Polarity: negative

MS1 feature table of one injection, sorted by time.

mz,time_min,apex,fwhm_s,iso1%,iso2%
616.153,11.96,6.8e4,12,-,-
588.077,11.96,1.7e5,14,29,-
306.068,11.96,1.1e5,11,-,-
247.007,11.96,9.3e4,14,-,-
709.121,11.96,6.9e4,23,-,-
126.020,11.96,6.6e4,49,-,-
101.061,11.96,6.0e4,404,-,-
167.045,11.96,5.7e4,12,-,-
333.029,11.96,5.2e4,13,-,-
639.138,11.96,4.8e4,15,33,-
158.083,11.96,4.5e4,226,-,-
633.131,11.98,2.8e5,14,-,-
148.955,11.99,4.7e5,11,-,-
307.012,11.99,4.6e5,11,8,-
308.073,11.99,2.9e5,13,24,-
312.008,11.99,2.4e5,26,-,-
338.967,11.99,2.2e5,12,13,-
233.011,11.99,1.8e5,12,8,-
667.067,11.99,1.7e5,17,32,46
304.000,11.99,1.5e5,12,-,-
80.965,11.99,1.4e5,345,-,-
88.991,11.99,1.3e5,12,-,-
318.993,11.99,7.5e4,14,-,-
322.972,11.99,7.0e4,9,-,-
221.939,11.99,6.6e4,10,-,-
380.052,11.99,6.5e4,20,-,-
175.017,11.99,5.8e4,12,-,-
238.979,11.99,5.7e4,17,-,-
128.968,11.99,5.3e4,15,-,-
179.020,11.99,5.1e4,55,-,-
235.027,11.99,4.5e4,12,-,-
204.015,11.99,4.4e4,31,-,-
159.067,11.99,4.1e4,271,-,-
232.015,11.99,4.1e4,12,-,-
289.001,11.99,4.0e4,8,-,-
263.022,11.99,3.9e4,9,-,-
306.016,12.01,1.1e5,12,-,-
634.134,12.01,8.2e4,16,-,-
452.083,12.01,6.5e4,12,-,-
246.062,12.01,6.4e4,11,-,-
175.086,12.01,4.1e4,20,-,-
169.099,12.01,4.0e4,11,-,-
381.049,12.03,2.6e5,20,13,-
128.036,12.04,4.8e5,65,-,-
298.917,12.04,3.5e5,9,9,-
270.939,12.04,2.4e5,13,-,-
209.976,12.04,2.1e5,14,-,-
201.052,12.04,9.7e4,17,-,-
290.947,12.04,8.6e4,8,-,-
186.965,12.04,8.4e4,15,-,-
269.943,12.04,8.0e4,11,-,-
289.949,12.04,7.8e4,12,-,-
132.995,12.04,6.6e4,15,-,-
348.917,12.04,6.4e4,12,-,-
204.980,12.04,4.5e4,11,-,-
263.005,12.04,4.1e4,9,-,-
312.943,12.04,3.9e4,9,-,-
408.060,12.04,3.9e4,35,40,-
278.016,12.06,6.4e4,17,-,-
296.027,12.06,4.1e4,35,-,-
265.020,12.07,4.8e5,29,10,-
281.016,12.07,2.0e5,31,10,-
200.966,12.07,1.8e5,12,-,-
287.954,12.07,1.7e5,13,-,-
273.006,12.07,1.6e5,12,-,-
110.970,12.07,1.5e5,15,-,-
88.991,12.07,1.3e5,11,-,-
269.015,12.07,9.5e4,27,-,-
276.073,12.07,6.5e4,12,-,-
321.008,12.07,5.9e4,14,24,55
359.074,12.09,2.2e5,12,-,-
366.928,12.09,9.6e4,14,21,-
272.010,12.09,4.0e4,12,-,-
201.041,12.09,4.1e4,17,-,-
211.972,12.09,4.1e4,15,-,-
88.986,12.12,7.2e4,9,-,-
135.045,12.12,6.9e4,392,-,-
175.017,12.12,5.8e4,20,-,-
261.073,12.14,8.7e4,12,-,-
252.961,12.14,5.2e4,11,-,-
462.083,12.14,4.5e4,33,-,-
595.925,12.14,4.3e4,12,-,-
504.930,12.14,2.3e5,19,-,-
506.929,12.14,8.7e4,16,-,-
247.058,12.14,7.9e4,13,-,-
594.927,12.14,6.8e4,9,-,-
112.041,12.14,4.0e4,389,-,-
278.999,12.14,3.9e4,29,-,-
204.999,12.17,2.2e5,25,-,-
409.044,12.19,2.6e5,19,-,-
505.927,12.19,2.3e5,17,-,-
251.962,12.19,1.3e5,19,-,-
391.033,12.19,4.7e5,19,13,-
339.055,12.19,3.7e5,13,11,5
445.009,12.19,1.0e5,22,-,-
78.959,12.19,9.2e4,11,-,-
403.993,12.19,9.1e4,17,-,-
443.014,12.19,7.6e4,19,14,-
408.048,12.19,6.7e4,19,-,-
408.022,12.19,6.2e4,11,-,-
